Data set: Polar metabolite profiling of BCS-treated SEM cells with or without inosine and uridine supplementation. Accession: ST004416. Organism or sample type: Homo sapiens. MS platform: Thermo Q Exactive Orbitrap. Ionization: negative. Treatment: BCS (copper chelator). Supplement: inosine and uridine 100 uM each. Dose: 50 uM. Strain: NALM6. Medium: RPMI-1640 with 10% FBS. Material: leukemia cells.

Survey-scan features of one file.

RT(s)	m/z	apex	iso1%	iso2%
484	393.048	1.7e6	-	-
484	429.048	1.3e6	26	-
484	203.021	8.2e5	-	-
485	386.066	5.1e5	-	-
485	102.020	5.1e5	-	-
485	88.988	5.0e5	-	-
485	333.046	4.5e5	-	-
486	607.938	1.5e6	-	-
486	363.057	1.5e6	-	-
486	125.008	7.4e5	-	-
486	389.012	7.4e5	-	-
487	79.957	1.4e6	-	-
487	152.990	8.3e5	-	-
487	369.056	8.1e5	-	-
488	212.999	7.1e5	-	-
490	271.004	1.9e6	-	-
490	175.058	1.7e6	-	-
491	353.993	1.8e6	-	-
491	624.068	8.1e5	-	-
492	71.012	9.0e5	-	-
492	130.024	7.1e5	-	-
492	139.005	5.7e5	-	-
493	334.076	1.1e6	-	-
496	175.967	1.3e6	-	-
498	73.029	1.4e6	-	-
498	389.013	1.1e6	-	-
499	570.998	1.5e6	-	-
499	169.015	1.1e6	-	-
500	311.169	1.0e6	-	-
501	393.013	1.4e6	-	-
501	72.993	8.9e5	-	-
502	175.272	1.6e6	-	-
502	501.215	1.2e6	-	-
503	507.079	1.0e6	-	-
503	437.020	6.5e5	-	-
504	174.781	1.5e6	-	-
504	117.009	1.1e6	-	-
504	487.200	9.0e5	-	-
507	131.047	1.7e6	-	-
507	114.029	8.6e5	-	-
509	483.104	1.0e6	-	-
511	73.029	1.2e6	-	-
512	102.056	1.7e6	-	-
512	535.125	1.7e6	-	-
512	358.091	7.1e5	-	-
514	176.091	6.3e5	-	-
515	409.099	1.5e6	-	-
515	245.030	9.6e5	-	-
516	175.045	1.5e6	-	-
516	261.061	8.2e5	-	-
516	139.005	6.2e5	-	-
516	251.041	5.4e5	-	-
517	247.046	1.7e6	-	-
517	407.063	1.2e6	-	-
517	395.064	1.0e6	-	-
517	392.064	6.0e5	-	-
517	332.075	3.6e5	-	-
518	265.056	1.5e6	-	-
518	249.025	6.4e5	-	-
518	177.041	5.4e5	-	-
519	573.031	1.5e6	35	-
519	461.074	1.5e6	-	-
519	74.025	1.5e6	-	-
519	185.987	7.6e5	-	-
519	88.988	6.3e5	-	-
519	686.124	5.9e5	-	-
519	295.067	5.4e5	-	-
520	396.998	1.5e6	-	-
520	628.071	6.4e5	-	-
520	170.011	6.1e5	-	-
520	334.076	4.7e5	-	-
520	138.987	4.3e5	-	-
520	293.051	4.2e5	-	-
520	449.074	4.1e5	-	-
522	96.970	1.8e6	-	-
522	309.019	1.2e6	-	-
522	175.008	1.1e6	-	-
522	251.024	1.0e6	-	-
522	287.041	6.2e5	-	-
522	197.008	5.7e5	-	-
522	377.073	2.8e5	-	-
523	201.022	1.1e6	-	-
523	124.000	1.0e6	-	-
523	78.958	9.3e5	-	-
523	431.076	6.7e5	-	-
523	214.986	6.1e5	-	-
523	525.036	4.7e5	-	-
523	130.016	4.7e5	-	-
523	161.047	3.8e5	-	-
523	551.069	3.2e5	-	-
523	130.089	2.8e5	-	-
524	278.998	6.6e5	-	-
524	339.200	5.9e5	-	-
524	134.049	3.8e5	-	-
524	279.072	2.5e5	-	-
525	325.184	1.0e6	-	-
525	261.073	8.4e5	-	-
525	137.042	6.8e5	-	-
525	453.088	6.4e5	-	-
526	569.013	1.8e6	26	-
526	155.994	1.6e6	-	-
526	369.021	1.2e6	-	-
526	152.990	7.2e5	-	-
526	475.066	6.6e5	-	-
526	197.058	3.7e5	-	-
526	530.104	3.3e5	-	-
526	108.005	3.3e5	-	-
526	356.028	3.2e5	-	-
526	212.999	2.8e5	-	-
527	132.032	8.9e5	-	-
527	678.076	7.7e5	-	-
527	296.021	6.7e5	-	-
527	215.978	4.1e5	-	-
527	515.231	4.0e5	-	-
527	697.054	3.6e5	-	-
527	235.046	3.4e5	-	-
527	229.036	2.3e5	-	-
527	102.028	1.4e5	-	-
529	365.002	4.4e5	-	-
529	370.984	3.8e5	-	-
529	175.058	3.5e5	-	-
529	401.990	3.3e5	-	-
529	199.991	3.2e5	-	-
529	152.036	2.8e5	-	-
529	354.073	2.8e5	-	-
529	168.013	2.2e5	-	-
530	335.062	8.1e5	-	-
530	371.019	8.0e5	-	-
530	248.984	5.9e5	-	-
530	354.028	5.2e5	-	-
530	192.989	4.4e5	-	-
530	393.036	2.7e5	-	-
530	86.025	1.8e5	-	-
531	152.997	4.1e5	-	-
531	515.033	4.0e5	-	-
531	537.015	3.2e5	-	-
531	402.986	3.2e5	-	-
531	233.031	2.7e5	-	-
531	114.021	2.5e5	-	-
532	110.026	9.0e5	-	-
532	175.051	4.6e5	-	-
532	205.036	3.9e5	-	-
532	393.067	2.4e5	-	-
532	346.030	2.1e5	-	-
532	122.992	1.9e5	-	-
532	123.010	1.3e5	-	-
533	175.045	4.3e5	-	-
533	423.078	3.8e5	-	-
533	199.026	2.4e5	-	-
533	187.026	2.1e5	-	-
533	96.977	2.0e5	-	-
534	363.056	1.1e6	-	-
534	311.169	7.5e5	-	-
534	171.001	6.0e5	-	-
534	487.099	5.9e5	-	-
534	619.098	5.4e5	-	-
534	663.134	3.0e5	-	-
534	171.031	2.9e5	-	-
534	200.026	2.6e5	-	-
534	297.153	2.3e5	-	-
534	169.009	1.8e5	-	-
535	489.069	1.0e6	-	-
535	477.069	8.1e5	-	-
535	501.216	6.4e5	37	-
535	397.964	5.0e5	-	-
535	460.078	4.8e5	-	-
535	365.037	4.2e5	-	-
535	467.084	3.3e5	-	-
535	494.082	3.3e5	-	-
535	320.034	3.2e5	-	-
535	295.885	2.9e5	-	-
535	370.024	2.9e5	-	-
535	488.073	2.7e5	-	-
535	242.176	2.6e5	-	-
535	425.016	2.5e5	-	-
535	137.026	2.4e5	-	-
535	405.048	2.2e5	-	-
535	297.883	2.0e5	-	-
535	522.078	1.7e5	-	-
535	463.053	1.7e5	-	-
535	174.781	1.6e5	-	-
537	396.971	3.5e5	-	-
537	114.057	3.0e5	-	-
537	202.037	2.9e5	-	-
537	326.188	2.6e5	-	-
537	297.082	2.4e5	-	-
537	431.063	2.0e5	-	-
537	259.046	2.0e5	-	-
538	389.032	4.3e5	-	-
538	465.069	2.5e5	-	-
538	329.051	2.3e5	-	-
538	449.072	2.0e5	-	-
538	499.060	1.7e5	-	-
538	139.024	1.4e5	-	-
539	319.031	1.8e6	-	-
539	495.079	1.3e6	22	-
539	174.966	9.0e5	-	-
539	505.064	6.6e5	-	-
539	428.027	3.6e5	-	-
539	377.053	2.8e5	-	-
539	128.000	2.4e5	-	-
539	153.021	1.9e5	-	-
539	390.998	1.5e5	-	-
540	175.088	1.1e6	-	-
540	323.029	7.1e5	-	-
540	175.051	4.0e5	-	-
540	191.011	3.8e5	-	-
540	126.021	3.5e5	-	-
541	267.072	9.1e5	15	-
541	394.066	2.4e5	-	-
541	109.042	2.3e5	-	-
541	453.015	2.1e5	-	-
541	116.985	1.7e5	-	-
541	266.060	1.7e5	-	-
541	525.037	1.3e5	-	-
542	73.029	1.2e6	-	-
542	511.074	5.6e5	-	-
542	219.052	4.1e5	-	-
542	193.036	3.8e5	-	-
542	218.031	2.0e5	-	-
542	229.987	1.6e5	-	-
542	156.031	1.5e5	-	-
542	151.995	1.4e5	-	-
542	254.034	1.4e5	-	-
543	71.014	1.1e6	-	-
543	249.062	8.7e5	-	-
543	157.015	6.6e5	-	-
543	529.085	6.1e5	-	-
543	346.056	3.3e5	-	-
543	319.048	3.0e5	-	-
543	381.542	2.9e5	-	-
543	129.015	2.4e5	-	-
543	510.077	2.1e5	-	-
543	309.046	1.5e5	-	-
545	331.048	1.8e6	9	-
545	359.062	2.4e5	-	-
545	122.992	1.9e5	-	-
545	351.038	1.8e5	-	-
546	275.041	9.1e5	12	-
546	258.038	4.0e5	-	-
546	330.052	3.9e5	-	-
546	406.043	1.3e5	-	-
546	137.037	1.3e5	-	-
546	117.054	1.2e5	-	-
547	302.534	1.4e6	40	-
547	164.058	1.3e6	-	-
547	339.959	6.8e5	19	-
547	303.053	6.6e5	-	-
547	311.062	4.0e5	-	-
547	189.041	3.0e5	-	-
547	353.053	2.3e5	-	-
547	383.063	2.3e5	-	-
547	147.020	2.0e5	-	-
547	139.995	1.8e5	-	-
547	103.041	1.8e5	-	-
547	154.982	1.7e5	-	-
547	149.047	1.6e5	-	-
547	183.014	1.5e5	-	-
547	191.057	1.3e5	-	-
547	205.160	1.2e5	-	-
548	83.014	1.6e6	-	-
548	345.023	1.5e6	15	-
548	364.057	1.0e6	-	-
548	346.046	1.0e6	-	-
548	341.005	5.1e5	-	-
548	173.027	2.2e5	-	-
548	471.025	1.8e5	-	-
548	393.982	1.8e5	-	-
548	302.057	1.3e5	-	-
549	227.961	5.8e5	-	-
549	613.142	5.4e5	37	-
549	479.085	3.4e5	-	-
549	275.013	2.8e5	-	-
549	382.965	2.6e5	-	-
550	168.992	1.6e6	-	-
550	96.970	1.6e6	-	-
550	183.972	5.5e5	-	-
550	380.032	2.4e5	-	-
550	294.993	1.5e5	-	-
550	347.060	1.4e5	-	-
552	147.036	5.8e5	-	-
552	564.964	5.7e5	-	-
552	481.039	5.3e5	-	-
552	380.052	5.1e5	-	-
552	567.065	3.9e5	-	-
552	585.076	3.1e5	-	-
552	601.035	3.0e5	-	-
552	327.034	2.1e5	-	-
552	383.066	2.0e5	-	-
552	409.008	1.7e5	-	-
552	116.987	1.5e5	-	-
552	191.003	1.5e5	-	-
552	200.987	1.4e5	-	-
553	191.011	8.1e5	-	-
553	253.050	7.1e5	-	-
553	335.043	3.9e5	-	-
553	147.080	3.4e5	-	-
553	191.093	2.9e5	-	-
553	121.031	2.3e5	-	-
553	367.973	1.3e5	-	-
554	411.048	1.7e6	-	-
554	147.025	6.0e5	-	-
554	129.016	5.1e5	-	-
554	519.053	4.5e5	-	-
554	190.948	3.6e5	-	-
554	128.981	2.9e5	-	-
554	129.060	2.7e5	-	-
555	213.002	2.6e5	-	-
555	139.005	2.3e5	-	-
555	129.031	1.9e5	-	-
555	137.026	1.7e5	-	-
556	147.025	6.0e5	-	-
556	231.051	5.4e5	-	-
556	275.125	4.5e5	-	-
556	146.985	4.0e5	-	-
556	102.028	4.0e5	-	-
556	190.951	3.9e5	-	-
556	101.027	2.0e5	-	-
557	147.037	7.5e5	-	-
557	755.079	4.7e5	-	-
557	191.090	4.4e5	-	-
557	147.078	3.8e5	-	-
557	583.025	3.3e5	-	-
557	129.060	2.9e5	-	-
557	216.020	2.6e5	-	-
557	113.007	1.9e5	-	-
557	87.030	1.7e5	-	-
557	209.112	1.3e5	-	-
558	695.090	1.4e6	-	-
558	88.012	1.2e6	-	-
558	423.039	7.8e5	-	-
558	129.025	5.9e5	-	-
558	291.083	5.6e5	-	-
558	412.051	3.1e5	-	-
558	129.027	2.9e5	-	-
558	377.033	2.4e5	-	-
558	88.040	2.0e5	-	-
558	351.093	1.9e5	-	-
558	137.036	1.4e5	-	-
560	443.014	1.3e6	21	-
560	599.020	5.4e5	33	-
560	342.076	4.9e5	-	-
560	520.990	4.5e5	-	-
560	635.042	4.3e5	-	-
560	430.061	2.3e5	-	-
560	235.027	1.8e5	-	-
560	143.109	1.2e5	-	-
560	130.052	1.1e5	-	-
561	173.017	1.6e6	20	-
561	217.016	8.5e5	-	-
561	617.032	7.8e5	29	-
561	405.029	5.3e5	-	-
561	369.022	3.4e5	-	-
561	461.024	3.0e5	-	-
561	487.020	1.5e5	-	-
561	535.221	1.3e5	-	-
562	191.012	9.2e5	-	-
562	191.013	6.6e5	-	-
562	441.050	6.3e5	-	-
562	86.033	5.3e5	-	-
562	586.992	4.8e5	-	-
562	100.012	4.6e5	-	-
562	696.092	3.5e5	-	-
562	281.028	3.3e5	-	-
562	561.050	3.3e5	-	-
562	147.039	3.1e5	-	-
562	89.013	3.0e5	-	-
562	205.000	2.2e5	-	-
562	619.083	1.3e5	-	-
563	131.000	1.2e6	-	-
563	191.030	9.2e5	-	-
563	403.062	7.3e5	-	-
563	208.047	4.6e5	-	-
563	343.029	4.0e5	-	-
563	98.025	3.0e5	-	-
563	108.005	1.8e5	-	-
563	260.992	1.8e5	-	-
563	114.021	1.7e5	-	-
564	384.050	1.9e6	-	-
564	140.013	1.0e6	-	-
564	73.029	9.6e5	-	-
564	161.010	7.2e5	-	-
564	147.038	6.7e5	-	-
564	283.264	5.0e5	-	-
564	502.980	3.1e5	-	-
564	361.039	2.9e5	-	-
564	397.043	1.7e5	-	-
564	84.017	1.7e5	-	-
564	81.046	1.7e5	-	-
564	131.027	1.7e5	-	-
564	183.007	1.4e5	-	-
564	299.039	1.4e5	-	-
565	128.982	3.6e5	-	-
565	174.014	3.3e5	-	-
565	579.060	2.8e5	-	-
565	152.036	2.5e5	-	-
565	110.992	2.2e5	-	-
565	294.993	2.2e5	-	-
565	439.050	2.1e5	-	-
565	281.051	1.8e5	-	-
